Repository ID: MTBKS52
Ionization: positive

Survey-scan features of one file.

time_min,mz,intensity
14.70,270.100,1.8e1
14.70,540.204,1.2e1
14.70,494.814,1.0e1
14.71,492.465,1.5e1
14.71,470.474,1.3e1
14.71,536.518,1.1e1
14.71,512.534,9.1e0
14.71,114.022,8.5e0
14.71,572.524,8.1e0
14.71,658.645,7.1e0
14.71,698.653,4.1e0
14.72,144.989,1.6e1
14.72,452.453,8.1e0
14.73,520.499,1.6e1
14.73,241.888,1.5e1
14.73,538.541,1.5e1
14.73,113.971,1.4e1
14.73,588.567,8.0e0
14.73,125.974,7.1e0
14.73,611.640,6.1e0
14.73,561.528,5.1e0
14.74,464.427,7.1e0
14.74,674.668,6.1e0
14.74,553.583,6.1e0
14.75,580.587,1.4e1
14.75,149.031,1.1e1
14.75,338.353,1.0e1
14.75,282.920,5.1e0
14.75,113.521,3.2e0
14.75,111.782,3.1e0
14.76,313.285,4.2e1
14.76,466.278,2.3e1
14.76,541.212,2.1e1
14.76,596.622,1.2e1
14.76,391.287,6.6e0
14.76,578.578,1.8e1
14.76,481.473,1.0e1
14.76,495.490,9.1e0
14.77,582.608,1.7e1
14.78,634.625,1.1e1
